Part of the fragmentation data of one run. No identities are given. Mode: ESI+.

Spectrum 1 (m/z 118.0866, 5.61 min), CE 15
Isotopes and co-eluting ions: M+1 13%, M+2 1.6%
118.085 38.1
118.089 70.4
118.134 100.0

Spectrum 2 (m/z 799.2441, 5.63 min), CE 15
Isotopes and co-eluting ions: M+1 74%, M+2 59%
146.979 61.2
210.833 53.1
289.756 55.1
300.862 60.2
301.362 53.1
310.273 53.1
341.306 60.2
364.378 100.0
402.243 63.3
403.225 75.5
422.231 66.3
443.538 76.5
453.152 68.4
487.568 57.1
497.474 75.1
511.531 60.2
512.287 66.3
517.031 57.1
517.419 70.4
580.365 64.3
614.907 60.2
618.180 80.6
621.799 55.1
663.331 68.4
698.788 64.3
745.690 69.4
749.140 88.8
758.767 53.1

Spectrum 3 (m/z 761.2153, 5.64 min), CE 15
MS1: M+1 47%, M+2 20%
147.066 29.5
149.046 12.0
207.033 14.1
208.026 13.2
209.031 16.1
221.084 43.7
222.083 19.2
223.082 25.8
265.327 12.0
281.051 96.9
282.052 65.1
283.048 100.0
284.053 13.0
341.008 13.5
341.017 44.1
341.024 18.3
342.016 33.5
343.013 61.5
344.018 16.4
355.068 14.4
356.068 14.1
415.034 15.8
417.034 18.8
418.035 13.5
430.082 12.5
431.078 17.8
504.100 18.2
761.222 29.7

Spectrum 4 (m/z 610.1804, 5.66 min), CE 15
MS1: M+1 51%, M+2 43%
114.894 5.6
147.066 22.1
149.046 9.6
207.032 6.3
221.085 66.1
222.084 18.4
223.061 7.5
266.996 58.8
267.003 23.1
267.998 23.4
268.991 7.1
268.996 11.2
281.045 14.3
281.053 40.3
282.053 16.8
286.011 5.7
316.974 5.7
326.971 8.0
355.068 100.0
356.066 29.3
356.074 12.5
357.067 32.6
400.989 19.3
401.989 9.1
411.745 6.0
415.028 7.6
572.723 7.4
610.179 7.8

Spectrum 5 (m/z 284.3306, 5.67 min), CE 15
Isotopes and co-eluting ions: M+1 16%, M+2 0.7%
110.024 4.8
123.055 6.3
132.090 10.9
135.166 26.6
139.096 7.3
150.096 8.1
158.999 7.3
160.901 11.7
164.948 5.5
182.083 9.4
184.171 12.3
184.207 7.3
186.964 8.1
190.997 4.4
204.114 5.0
220.239 75.1
222.937 18.5
224.940 5.0
229.104 9.6
250.966 12.3
251.966 6.0
251.990 6.3
252.231 16.9
267.000 11.2
269.151 8.6
269.308 7.8
270.959 5.5
284.331 100.0

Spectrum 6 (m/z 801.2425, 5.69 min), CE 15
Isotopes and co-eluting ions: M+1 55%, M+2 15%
112.916 90.7
325.074 56.1
326.261 52.3
348.900 58.0
399.119 53.3
411.127 55.1
413.025 62.6
413.656 55.1
438.396 57.0
471.194 58.9
556.330 52.3
558.262 69.1
571.240 69.1
583.078 55.1
623.616 56.1
634.323 57.0
648.566 100.0
674.950 70.1
676.355 63.6
687.201 72.0
702.247 83.2
702.366 57.0
724.387 72.9
728.753 55.1
745.752 73.8
750.195 53.3
763.815 52.3
769.254 54.2

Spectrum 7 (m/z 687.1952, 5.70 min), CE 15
149.062 22.5
207.033 33.4
208.031 17.2
209.028 42.7
221.086 62.1
223.084 26.2
225.001 26.9
266.994 16.7
267.001 20.0
268.997 43.0
282.049 22.8
283.043 36.7
283.053 25.1
341.009 32.1
341.016 43.0
342.016 50.3
343.015 100.0
343.021 49.9
356.069 39.7
402.982 21.8
429.091 40.8
430.085 19.3
430.095 41.3
431.075 26.4
431.093 41.8
432.078 29.2
593.515 33.7
687.205 21.1

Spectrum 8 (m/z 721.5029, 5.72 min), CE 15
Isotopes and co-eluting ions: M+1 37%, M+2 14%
109.859 40.6
112.895 31.0
123.044 43.8
163.071 29.9
240.095 35.3
240.244 35.3
274.328 31.0
305.842 27.8
309.219 36.3
342.302 56.6
425.258 37.4
442.683 26.7
482.840 28.9
502.118 34.2
523.932 57.7
532.395 45.9
546.461 28.9
597.938 31.0
637.404 31.0
671.909 40.6
674.558 28.9
678.575 34.2
684.865 48.1
687.781 49.2
708.543 49.2
709.068 27.8
711.159 42.7
721.495 100.0

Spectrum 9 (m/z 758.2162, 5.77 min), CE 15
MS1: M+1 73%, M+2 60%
147.066 19.9
149.045 7.7
207.031 13.3
221.084 20.1
222.085 5.7
225.042 3.3
267.002 5.8
281.050 100.0
282.050 33.0
283.048 13.4
283.054 5.0
326.962 6.7
326.969 4.7
341.016 46.4
342.018 13.4
343.014 8.2
355.061 3.4
355.072 11.8
415.033 18.1
416.037 6.5
429.082 14.6
429.091 7.7
430.086 9.4
431.087 4.4
503.106 18.2
504.104 11.0
505.099 4.1
758.215 5.6

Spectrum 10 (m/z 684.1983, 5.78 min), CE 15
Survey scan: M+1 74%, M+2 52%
147.066 22.4
207.032 42.2
209.029 7.2
221.084 42.6
222.082 8.8
225.044 8.9
266.997 45.2
268.000 8.5
281.049 26.6
282.047 7.3
324.985 14.8
325.986 7.6
326.982 6.1
341.016 100.0
342.012 12.3
342.020 21.9
343.013 19.7
355.066 48.6
356.070 15.3
357.066 8.6
357.077 6.4
400.979 24.0
429.086 57.0
430.084 14.7
430.093 8.9
431.085 10.3
475.000 6.1
684.196 12.8

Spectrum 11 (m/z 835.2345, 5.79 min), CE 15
147.064 32.4
147.069 19.3
207.035 14.3
208.033 13.6
209.030 24.1
221.083 76.6
222.083 32.2
223.081 26.5
267.000 14.4
268.000 16.1
281.050 91.0
282.052 63.0
283.044 19.9
283.051 18.9
326.961 17.9
327.960 14.3
327.966 14.0
341.016 20.7
342.015 18.2
343.012 34.5
355.067 86.2
356.072 67.6
357.066 100.0
358.062 22.2
359.065 14.8
417.031 24.6
430.081 12.2
542.125 12.6

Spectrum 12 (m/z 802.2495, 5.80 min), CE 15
109.102 26.7
137.068 22.5
150.125 32.5
154.120 20.8
209.247 20.0
221.079 23.3
223.078 47.5
253.216 24.2
264.264 32.5
283.204 40.0
331.316 29.2
491.445 39.2
541.150 20.0
545.449 25.0
547.271 40.8
553.223 25.0
558.760 24.2
577.513 32.5
578.629 28.3
590.346 27.5
593.303 37.5
628.493 23.3
642.822 27.5
660.733 22.5
682.716 26.7
725.804 23.3
763.626 100.0
770.898 20.0

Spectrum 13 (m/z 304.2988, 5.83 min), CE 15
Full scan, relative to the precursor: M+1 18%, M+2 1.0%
146.097 7.0
160.149 6.1
162.091 5.6
163.066 12.3
178.996 4.5
179.004 7.1
187.097 5.5
201.968 4.5
207.029 5.2
212.174 5.4
212.237 79.7
213.238 9.7
213.243 6.5
214.121 4.8
214.938 4.5
215.130 11.2
216.104 9.8
218.169 7.6
246.938 5.2
248.988 5.7
249.988 4.5
262.179 17.4
265.018 4.8
266.999 9.7
268.982 4.5
278.747 5.5
298.342 6.8
304.297 100.0

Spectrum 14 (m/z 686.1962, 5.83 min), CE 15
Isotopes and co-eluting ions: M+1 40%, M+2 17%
147.064 19.6
207.033 59.2
208.033 30.3
221.082 43.0
222.085 21.4
223.083 26.7
266.999 29.2
269.000 30.4
281.053 21.5
282.052 22.0
283.050 20.2
324.992 22.1
341.015 100.0
342.014 58.4
342.022 33.3
343.009 39.8
343.016 61.2
344.013 23.5
345.009 17.5
355.065 58.8
356.067 55.6
357.067 65.6
429.088 37.9
430.080 43.9
430.094 39.9
431.084 46.6
569.589 20.8
686.198 34.2

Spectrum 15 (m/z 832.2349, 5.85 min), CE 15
147.066 22.1
197.078 10.0
207.031 14.8
221.083 56.9
222.084 13.1
225.038 4.6
266.998 36.2
281.050 80.1
282.050 38.0
283.047 6.9
324.984 5.7
326.962 6.8
341.018 46.1
342.017 12.8
343.008 4.9
355.068 100.0
356.068 38.2
357.063 8.9
357.071 13.9
400.979 9.3
400.990 5.0
401.974 5.5
415.036 15.3
429.090 5.7
430.082 4.7
503.104 6.6
832.223 5.0
832.239 18.8

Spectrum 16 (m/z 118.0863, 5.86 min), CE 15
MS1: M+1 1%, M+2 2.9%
118.088 100.0

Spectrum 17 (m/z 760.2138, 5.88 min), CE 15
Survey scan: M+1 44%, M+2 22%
147.065 42.4
149.044 14.9
207.033 24.4
221.084 37.4
222.084 13.8
249.992 12.7
266.998 20.7
281.049 100.0
282.050 88.0
283.044 31.2
284.047 9.7
327.965 16.1
341.015 50.4
342.018 37.0
343.015 73.6
355.066 35.4
356.070 11.1
415.031 11.6
416.031 16.8
417.033 13.4
429.082 17.5
430.088 16.0
504.102 13.3
587.496 10.3
605.508 11.6
745.446 10.9
760.208 11.8
760.223 17.7

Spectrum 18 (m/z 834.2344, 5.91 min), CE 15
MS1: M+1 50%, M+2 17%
207.031 11.4
208.034 9.7
209.028 5.7
221.086 21.8
222.083 10.0
266.999 28.2
267.998 9.9
269.001 7.2
281.050 45.8
282.051 17.1
283.044 5.8
283.051 15.5
299.062 7.6
324.984 6.1
326.965 8.6
341.018 30.8
342.019 8.8
343.014 9.1
355.068 100.0
356.072 41.7
357.066 32.3
358.072 5.9
400.982 10.8
401.984 5.8
416.032 10.1
503.106 5.9
575.499 6.2
834.233 14.0

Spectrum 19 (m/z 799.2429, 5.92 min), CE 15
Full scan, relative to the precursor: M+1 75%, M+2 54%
114.894 61.9
125.003 25.4
129.054 41.3
176.874 27.0
184.070 58.7
256.192 30.2
329.017 30.2
372.755 42.8
387.231 27.0
425.968 27.0
443.809 30.2
451.748 36.5
506.383 31.7
514.558 27.0
514.676 98.4
550.610 68.3
560.592 34.9
562.807 49.2
601.491 47.6
603.531 36.5
618.654 25.4
643.328 39.7
648.877 42.8
672.358 31.7
768.274 100.0
772.577 47.6
785.544 44.4
791.287 54.0

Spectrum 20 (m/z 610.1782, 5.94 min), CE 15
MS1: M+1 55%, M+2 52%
147.066 11.8
207.037 10.0
221.079 12.4
221.085 49.9
223.080 12.3
250.968 12.5
266.996 54.9
267.004 54.8
268.000 17.5
268.009 17.8
281.051 24.4
282.050 38.5
311.294 15.0
326.970 19.0
355.065 100.0
355.073 79.7
356.064 15.4
356.073 32.5
357.065 37.9
371.227 13.4
400.976 16.1
400.985 18.6
401.981 18.8
402.982 11.2
415.039 21.9
519.235 11.2
573.513 12.5
610.179 28.1

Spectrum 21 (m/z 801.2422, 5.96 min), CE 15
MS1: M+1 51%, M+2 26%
198.203 49.1
208.263 56.2
210.935 52.6
249.999 61.4
255.020 49.1
319.014 63.1
320.706 55.3
326.996 71.0
414.920 57.9
455.013 99.1
464.745 53.5
480.310 67.5
509.974 50.0
542.055 67.5
544.791 100.0
579.979 73.7
592.076 83.3
592.494 57.9
596.642 61.4
613.644 64.9
639.193 50.0
672.579 95.6
674.356 51.8
701.848 53.5
709.872 49.1
721.916 50.9
749.172 61.4
777.568 99.1

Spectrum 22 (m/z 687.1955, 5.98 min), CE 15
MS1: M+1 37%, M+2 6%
149.064 16.4
150.045 16.1
207.035 56.8
208.029 21.1
209.032 18.5
221.082 41.2
221.090 23.0
223.082 15.2
266.999 39.9
268.003 27.8
269.004 29.0
278.998 14.5
283.050 34.6
284.047 24.3
328.979 18.2
341.014 19.8
341.022 33.7
343.014 100.0
344.016 51.3
345.021 17.1
352.256 15.7
357.065 37.0
400.978 16.1
430.087 36.7
431.087 56.2
432.082 18.5
536.826 14.5
685.426 25.0

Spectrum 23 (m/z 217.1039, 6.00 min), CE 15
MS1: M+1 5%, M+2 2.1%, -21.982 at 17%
105.070 54.9
109.031 52.9
117.056 43.1
143.070 72.6
173.112 76.5
188.071 54.5
188.076 49.9
189.103 90.2
191.133 37.3
201.040 43.1
202.154 45.1
203.081 44.7
203.137 100.0
206.208 45.1
217.106 29.4

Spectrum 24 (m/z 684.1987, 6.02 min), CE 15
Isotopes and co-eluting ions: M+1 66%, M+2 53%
147.065 29.8
148.065 6.2
149.045 5.9
207.031 35.5
207.037 6.5
221.084 62.9
222.082 12.0
266.994 11.4
266.999 22.7
281.049 17.7
282.051 5.4
324.984 18.4
341.016 100.0
342.015 24.4
343.010 7.6
343.019 10.9
355.070 48.3
356.069 15.4
400.982 8.2
401.983 10.8
403.978 6.3
429.087 53.9
430.088 32.6
431.083 14.3
431.091 9.1
432.087 13.5
489.052 6.9
684.205 10.1

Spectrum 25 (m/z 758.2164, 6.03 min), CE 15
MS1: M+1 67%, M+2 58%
147.066 29.0
149.043 10.7
149.046 6.1
207.031 21.6
221.083 36.7
222.083 11.3
266.999 19.2
281.049 100.0
282.050 29.8
283.047 12.5
283.058 5.4
326.965 17.9
341.016 34.5
342.015 15.4
343.016 6.7
355.068 16.8
356.064 6.5
356.071 5.1
415.034 21.7
416.030 5.1
417.033 6.7
429.088 27.0
430.087 7.4
431.085 7.6
503.102 15.9
504.102 9.3
505.100 10.4
758.215 19.5

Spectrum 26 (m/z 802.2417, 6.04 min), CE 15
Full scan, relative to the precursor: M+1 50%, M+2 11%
112.896 19.2
165.067 28.5
173.097 47.7
189.015 100.0
292.766 22.3
325.659 31.5
330.143 28.5
342.799 20.0
354.311 21.5
380.841 19.2
428.977 24.6
439.261 19.2
469.719 23.1
473.568 74.6
485.513 38.5
564.701 26.9
568.924 19.2
590.702 21.5
632.544 20.8
633.962 20.8
675.037 26.1
679.698 22.3
695.771 20.0
701.063 22.3
729.944 26.9
749.100 23.1
767.915 26.1
791.048 32.3

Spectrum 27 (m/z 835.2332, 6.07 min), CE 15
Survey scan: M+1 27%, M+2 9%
207.031 33.1
221.084 49.0
222.090 15.1
266.997 25.5
268.000 16.5
268.993 26.9
281.046 36.5
281.054 72.1
282.049 28.5
283.050 62.8
324.989 14.5
341.013 20.1
342.015 30.6
343.010 24.7
344.014 15.7
355.067 100.0
355.074 36.7
356.067 80.8
357.067 85.4
358.068 56.7
359.066 14.9
402.976 24.0
407.077 15.5
415.033 15.1
431.084 14.2
510.750 19.7
523.269 14.9
835.235 49.8

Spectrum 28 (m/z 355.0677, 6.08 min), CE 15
100.038 12.6
109.101 15.3
152.127 18.0
167.027 24.3
168.024 15.3
196.971 14.4
222.965 32.4
250.966 100.0
251.962 19.8
252.942 43.2
266.999 96.4
268.004 25.2
268.977 58.5
269.000 23.4
297.306 31.5
300.113 31.5
314.175 36.0
320.171 25.2
320.662 36.0
324.974 20.4
324.980 22.9
324.992 94.6
326.099 12.6
326.962 19.8
341.011 16.2
342.196 16.2
343.127 35.1

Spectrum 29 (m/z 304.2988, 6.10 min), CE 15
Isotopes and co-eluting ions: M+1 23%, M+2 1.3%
105.911 8.3
116.084 6.1
119.010 13.7
141.047 6.7
141.072 6.6
145.820 6.3
160.117 6.7
169.918 6.3
185.121 10.9
208.135 5.9
212.237 100.0
213.234 9.6
213.245 9.4
215.006 5.9
232.125 5.9
243.828 9.9
246.152 6.3
247.720 6.0
250.969 6.6
261.061 7.0
262.182 7.4
271.863 6.0
275.756 7.4
277.195 7.1
280.227 5.9
281.127 7.3
291.128 6.1
304.297 91.6

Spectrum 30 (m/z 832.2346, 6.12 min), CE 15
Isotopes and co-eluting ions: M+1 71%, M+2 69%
147.066 14.9
149.045 8.1
207.032 12.9
208.034 6.2
221.084 53.1
222.081 4.9
222.087 5.7
266.999 37.9
281.051 77.3
282.048 11.7
282.055 6.6
283.047 4.6
285.011 4.3
326.964 11.1
328.961 3.6
341.017 37.2
342.023 6.2
343.010 8.5
355.069 100.0
356.069 44.7
357.065 21.9
400.985 8.6
415.036 8.7
416.032 8.1
429.087 9.2
503.098 5.5
505.110 4.6
832.243 23.8

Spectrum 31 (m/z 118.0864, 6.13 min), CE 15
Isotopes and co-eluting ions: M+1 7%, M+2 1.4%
118.085 100.0

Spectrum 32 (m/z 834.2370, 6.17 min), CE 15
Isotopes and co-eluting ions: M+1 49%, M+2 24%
147.067 48.9
149.044 9.1
207.031 24.5
221.084 48.0
222.086 33.8
266.999 35.5
267.998 43.1
281.049 90.7
282.049 54.0
283.044 14.5
283.052 30.9
325.983 13.2
326.965 10.3
327.961 11.8
341.017 54.5
342.011 9.7
342.017 18.2
343.015 12.5
355.062 33.6
355.071 100.0
356.069 70.9
357.065 44.1
401.980 23.9
403.979 13.5
415.034 14.7
416.036 16.7
504.107 10.2
834.242 34.0

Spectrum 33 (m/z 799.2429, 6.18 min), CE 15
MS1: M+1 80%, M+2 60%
139.063 42.3
171.139 64.8
204.095 52.1
205.145 50.7
220.907 42.3
263.831 70.4
281.050 49.3
342.902 47.9
346.145 47.9
364.791 42.3
415.035 60.5
426.923 47.9
462.722 42.3
501.364 94.4
521.145 40.8
550.324 59.1
560.909 100.0
571.724 43.7
632.574 57.8
642.860 53.5
655.816 47.9
673.379 42.3
706.888 40.8
712.728 70.4
754.805 49.3
771.909 67.6
772.627 81.7
788.142 49.3

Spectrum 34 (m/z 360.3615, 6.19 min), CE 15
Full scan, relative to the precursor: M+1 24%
114.894 5.0
119.087 6.5
122.082 3.0
132.083 3.5
149.021 5.8
149.026 5.1
200.093 3.9
219.077 3.5
245.751 2.3
268.296 34.1
269.298 9.6
269.305 6.9
289.039 4.2
290.173 4.9
296.104 2.3
301.103 4.4
305.150 5.4
311.238 8.8
314.203 3.6
314.905 7.6
315.932 3.2
328.965 6.4
331.240 9.0
334.106 2.7
338.907 2.4
342.018 2.9
343.012 3.9
360.359 100.0

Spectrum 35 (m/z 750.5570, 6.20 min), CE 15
112.897 5.4
153.069 6.6
173.058 5.8
176.874 5.2
178.001 10.1
188.126 6.5
233.173 6.0
287.128 10.6
290.921 14.0
338.304 5.2
475.385 5.6
495.252 10.6
500.899 6.0
504.707 6.0
582.381 6.2
617.981 8.6
621.623 6.0
644.043 6.5
668.051 11.2
676.069 6.7
678.132 5.8
693.192 17.9
699.517 11.0
701.413 6.5
707.862 6.0
736.323 6.5
747.556 6.0
750.556 100.0

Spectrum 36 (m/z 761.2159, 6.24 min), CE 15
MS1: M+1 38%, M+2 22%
147.065 31.5
149.044 16.8
207.030 21.7
207.036 38.0
221.084 65.3
267.000 19.7
268.998 15.1
281.044 31.1
281.051 77.1
282.046 19.0
282.054 25.6
283.047 83.4
284.047 15.7
303.018 16.0
327.964 20.4
328.955 15.1
328.965 15.3
341.018 63.0
342.013 40.3
343.016 100.0
358.066 30.7
402.981 18.2
416.034 37.1
428.763 15.8
431.084 20.0
452.822 16.6
662.835 18.2
761.218 28.0

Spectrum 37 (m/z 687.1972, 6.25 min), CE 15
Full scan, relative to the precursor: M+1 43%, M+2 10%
147.066 33.6
148.070 19.4
207.031 54.9
209.031 28.5
221.083 71.3
266.997 28.1
268.004 20.7
269.994 16.6
281.051 16.6
283.047 35.3
326.983 24.5
332.413 20.2
341.019 51.6
342.011 32.3
342.018 25.0
342.029 31.2
343.015 100.0
344.007 16.1
344.022 32.0
355.067 21.4
357.070 23.6
359.027 18.9
402.976 19.2
429.093 28.6
430.085 15.8
431.085 66.2
572.466 20.7
669.263 16.1

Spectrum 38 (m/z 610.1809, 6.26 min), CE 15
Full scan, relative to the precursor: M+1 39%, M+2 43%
147.064 21.6
207.033 7.4
221.082 31.6
223.076 7.1
223.084 9.6
248.988 8.3
250.965 12.9
254.850 7.4
266.996 66.5
267.005 8.9
267.995 12.9
281.053 38.0
282.050 12.8
282.060 8.7
341.016 12.9
355.062 26.8
355.070 100.0
356.064 19.7
357.062 10.1
400.988 22.8
401.980 7.1
402.976 11.0
415.029 6.9
472.822 6.4
499.242 6.4
539.698 6.5
602.122 6.7
610.186 6.4

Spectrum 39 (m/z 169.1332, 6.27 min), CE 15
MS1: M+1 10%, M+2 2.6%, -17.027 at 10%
107.067 100.0

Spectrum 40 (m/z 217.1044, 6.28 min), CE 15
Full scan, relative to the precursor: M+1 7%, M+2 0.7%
120.047 61.5
143.071 100.0
147.081 76.9
163.125 87.2
172.071 79.5
175.100 74.4
200.106 61.5
204.095 41.0
217.104 79.5

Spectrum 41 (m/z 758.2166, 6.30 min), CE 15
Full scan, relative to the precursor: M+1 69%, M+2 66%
147.061 6.8
147.067 25.6
207.032 16.5
221.083 32.2
222.086 9.1
223.084 6.6
265.018 6.4
266.995 11.5
281.050 100.0
282.052 28.0
283.043 9.7
283.052 10.0
299.060 7.0
324.986 5.5
326.964 21.0
341.017 67.5
342.018 24.7
343.011 7.7
355.066 20.7
356.068 7.2
415.031 13.1
415.039 11.6
416.036 11.1
429.083 13.3
429.091 8.8
503.101 9.9
504.100 6.4
758.216 14.9

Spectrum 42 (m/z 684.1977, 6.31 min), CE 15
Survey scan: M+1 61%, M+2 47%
147.065 18.0
149.045 11.1
207.031 32.8
221.084 32.0
222.084 6.8
223.082 6.1
267.000 21.8
267.998 15.4
281.053 18.3
282.048 7.8
324.984 10.4
325.988 6.0
341.017 100.0
342.017 29.3
343.010 11.3
343.016 21.8
344.024 5.4
355.068 23.4
356.065 8.1
357.071 6.9
400.982 7.5
401.984 11.0
429.083 29.5
429.093 30.1
430.087 25.3
431.086 15.4
475.004 6.8
684.193 16.7

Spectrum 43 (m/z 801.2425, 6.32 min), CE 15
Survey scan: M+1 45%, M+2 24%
178.880 50.0
201.112 66.1
223.084 64.3
237.164 60.7
253.190 57.1
337.409 57.1
346.167 71.4
368.223 67.9
457.997 69.6
468.983 94.6
476.507 57.1
485.389 76.8
493.662 66.1
506.206 100.0
534.839 87.5
551.436 60.7
553.906 67.9
593.143 51.8
655.766 69.6
657.261 75.0
679.371 73.2
725.387 75.0
744.364 92.9
746.565 73.2
761.955 91.1
767.442 66.1
774.622 58.9
775.656 67.9

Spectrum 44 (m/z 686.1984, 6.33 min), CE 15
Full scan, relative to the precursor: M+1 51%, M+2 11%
146.095 13.8
147.065 38.5
149.045 28.4
197.139 20.4
207.029 28.4
208.032 29.5
209.026 20.0
221.084 61.2
222.085 27.0
266.999 12.4
281.051 31.9
325.989 16.2
326.985 16.8
341.017 100.0
341.025 17.7
342.016 72.4
343.014 73.0
344.014 25.8
344.023 15.2
355.059 13.0
355.067 29.5
356.068 32.6
357.065 12.9
429.084 37.4
430.080 16.5
431.083 49.9
432.086 13.2
686.192 21.2

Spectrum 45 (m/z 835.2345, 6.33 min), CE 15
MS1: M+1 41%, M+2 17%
147.067 24.9
148.070 11.8
149.042 11.3
221.083 63.2
222.085 13.9
223.081 9.9
225.121 39.3
266.999 37.2
268.996 12.0
269.995 12.0
281.051 79.7
282.052 40.9
283.047 32.5
326.969 12.0
328.958 18.9
341.013 13.1
343.018 24.2
355.069 100.0
356.064 14.6
356.073 47.8
357.068 93.6
358.063 11.7
358.072 24.2
417.033 11.2
553.515 10.4
553.745 10.1
684.781 12.6
835.236 25.3

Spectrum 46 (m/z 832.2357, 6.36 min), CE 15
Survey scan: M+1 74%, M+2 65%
147.066 13.0
148.064 5.2
149.043 5.6
207.031 14.4
221.085 35.4
222.085 15.4
266.999 25.5
281.051 74.7
282.048 11.4
283.047 10.0
326.964 10.8
341.015 29.0
355.069 100.0
355.218 4.1
356.072 46.6
357.067 18.4
385.303 4.1
400.980 15.6
415.035 8.6
416.038 6.8
424.971 5.1
429.086 7.2
430.088 6.6
503.106 5.8
573.298 6.0
585.386 4.2
585.989 5.8
832.241 12.2

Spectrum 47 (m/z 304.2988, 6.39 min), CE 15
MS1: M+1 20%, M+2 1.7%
112.076 4.0
115.056 6.8
121.068 4.4
138.057 5.4
155.155 3.9
156.031 4.1
203.127 4.1
212.237 85.7
213.239 15.4
221.118 5.6
225.013 6.3
228.140 5.0
233.099 4.5
242.118 4.0
244.170 5.4
246.140 5.5
246.150 7.2
246.185 6.2
250.967 3.6
257.143 5.5
261.193 4.8
262.179 16.8
262.321 4.1
271.090 4.0
288.155 4.3
289.190 7.2
290.179 7.3
304.298 100.0

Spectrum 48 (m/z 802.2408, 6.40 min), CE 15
158.153 53.2
232.806 46.8
281.249 44.7
286.006 55.3
288.716 42.6
308.234 55.3
336.688 46.8
356.777 46.8
418.068 51.1
426.737 53.2
431.117 72.3
436.829 44.7
476.431 89.4
476.675 44.7
479.775 85.1
494.342 55.3
504.878 95.8
535.802 55.3
560.745 66.0
598.239 100.0
602.990 68.1
623.575 51.1
625.566 74.5
648.513 55.3
663.427 51.1
665.396 42.6
693.736 55.3
702.601 42.6

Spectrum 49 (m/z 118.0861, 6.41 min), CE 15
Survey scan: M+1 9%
118.085 100.0

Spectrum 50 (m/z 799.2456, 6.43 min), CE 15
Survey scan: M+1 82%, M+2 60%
108.994 54.3
122.868 50.9
178.156 47.4
207.029 47.4
216.792 56.1
264.757 50.9
265.036 50.0
271.130 46.6
294.321 47.4
296.322 67.2
315.051 60.4
363.120 70.7
372.409 59.5
400.309 46.6
405.701 74.1
426.446 50.9
479.475 54.3
482.989 53.5
486.771 50.9
491.096 58.6
536.318 50.0
551.741 100.0
587.121 87.9
620.278 61.2
665.412 52.6
667.379 68.1
702.841 66.4
756.578 59.5

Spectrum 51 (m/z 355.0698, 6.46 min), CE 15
118.956 15.0
130.080 100.0
144.142 28.3
144.927 15.0
159.866 8.2
175.908 15.0
176.878 23.7
186.991 10.3
204.096 8.8
212.080 13.9
250.971 44.3
251.969 17.5
252.944 9.8
253.141 7.7
253.944 18.6
261.023 13.4
266.999 78.9
267.999 13.4
268.996 12.4
278.140 13.4
292.222 17.0
296.292 14.4
324.325 17.5
324.986 49.5
328.204 16.0
340.678 13.4
341.015 9.3
353.302 18.0

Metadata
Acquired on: Waters SYNAPT G2-S
